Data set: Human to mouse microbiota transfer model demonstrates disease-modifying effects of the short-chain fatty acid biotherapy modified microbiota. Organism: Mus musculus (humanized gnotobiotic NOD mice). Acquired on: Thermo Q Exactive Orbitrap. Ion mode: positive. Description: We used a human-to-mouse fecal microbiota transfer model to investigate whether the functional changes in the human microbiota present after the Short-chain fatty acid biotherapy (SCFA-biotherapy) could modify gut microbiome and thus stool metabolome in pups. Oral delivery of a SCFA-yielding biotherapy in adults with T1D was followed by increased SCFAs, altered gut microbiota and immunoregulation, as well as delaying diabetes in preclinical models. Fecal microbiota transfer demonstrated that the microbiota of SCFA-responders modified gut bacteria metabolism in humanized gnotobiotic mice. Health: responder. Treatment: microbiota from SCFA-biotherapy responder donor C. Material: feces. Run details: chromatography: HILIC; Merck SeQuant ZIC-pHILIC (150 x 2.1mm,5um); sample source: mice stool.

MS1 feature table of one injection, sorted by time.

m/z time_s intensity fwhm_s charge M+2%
346.111 707 1.6e6 26 - -
332.165 707 1.4e6 25 - -
201.107 707 1.3e6 19 - -
337.124 707 1.1e6 10 - -
182.057 707 9.8e5 15 - -
413.193 707 9.4e5 19 - -
341.207 708 4.2e6 16 1 -
127.050 708 3.4e6 17 - -
205.083 708 2.5e6 33 - -
326.124 708 1.0e6 11 - -
192.124 709 2.4e6 17 - -
351.176 709 1.5e6 15 - -
297.106 710 2.9e6 58 - -
342.080 710 1.1e6 16 - -
220.082 711 1.4e6 57 - -
153.066 711 1.4e6 16 - -
380.196 711 8.9e5 18 - -
175.072 712 3.3e6 16 - -
313.104 712 1.1e6 18 - -
230.139 713 3.7e6 17 1 -
222.055 713 1.8e6 11 - -
319.151 713 1.2e6 34 - -
328.139 713 9.4e5 7 - -
321.167 713 9.1e5 20 - -
353.146 713 8.8e5 18 - -
247.129 714 3.4e6 26 - -
202.119 714 2.2e6 16 - -
146.082 714 1.3e6 30 - -
359.158 714 1.2e6 18 - -
346.162 714 1.1e6 33 - -
316.102 715 2.0e6 43 - -
161.101 716 3.1e6 15 - -
313.153 716 2.8e6 16 - -
245.097 716 1.5e6 16 - -
323.161 716 1.3e6 11 - -
427.183 716 1.3e6 37 - -
326.146 716 1.1e6 6 - -
402.161 716 9.3e5 25 - -
185.093 717 1.3e6 38 - -
272.136 717 8.9e5 32 - -
238.071 718 4.2e6 29 1 23
228.098 718 3.8e6 20 - -
329.085 718 1.4e6 61 - -
264.145 718 1.3e6 22 - -
273.107 718 2.6e6 54 - -
276.071 718 1.6e6 16 - -
276.097 718 1.0e6 22 - -
317.161 718 9.3e5 11 - -
206.045 719 2.2e6 37 - -
330.154 720 4.6e6 43 - -
301.139 720 1.5e6 53 - -
331.130 720 1.3e6 28 - -
224.056 720 1.1e6 15 - -
196.072 720 9.2e5 13 - -
258.134 721 2.1e6 18 - -
104.071 721 2.0e6 26 - -
253.082 721 1.3e6 18 - -
234.044 721 1.1e6 16 - -
213.124 722 3.2e6 21 - -
292.103 722 3.0e6 87 - -
144.077 722 2.5e6 14 - -
217.155 722 2.3e6 16 - -
185.056 722 1.3e6 14 - -
218.139 722 9.0e5 36 - -
347.125 723 2.6e6 29 - -
386.149 723 9.1e5 18 - -
401.167 724 9.7e5 68 - -
288.204 725 1.2e6 30 - -
285.055 726 1.9e6 16 - -
319.133 726 1.7e6 26 - -
385.123 726 1.6e6 19 - -
289.176 726 1.4e6 16 - -
274.177 726 9.4e5 11 - -
323.653 726 9.1e5 8 - -
147.113 726 8.8e5 20 - -
401.202 726 8.8e5 18 - -
325.101 727 4.0e6 23 1 -
204.124 727 3.6e6 29 - -
164.046 727 2.0e6 18 - -
399.186 727 1.8e6 12 - -
260.197 727 1.5e6 18 - -
295.092 727 1.1e6 55 - -
358.162 727 1.1e6 29 - -
187.072 728 3.9e6 15 - -
168.066 728 3.2e6 17 - -
499.204 728 9.9e5 47 - -
246.061 728 8.9e5 13 - -
348.127 728 8.8e5 39 - -
242.114 728 2.7e6 48 - -
196.061 728 2.2e6 33 - -
209.054 728 1.1e6 15 - -
364.144 728 1.0e6 16 - -
279.132 729 1.6e6 18 - -
278.124 730 4.3e6 80 - -
271.141 730 3.6e6 16 - -
287.160 730 1.4e6 18 - -
320.134 730 1.1e6 46 - -
195.025 730 1.1e6 16 - -
225.074 731 1.2e6 27 - -
341.148 732 1.6e6 18 - -
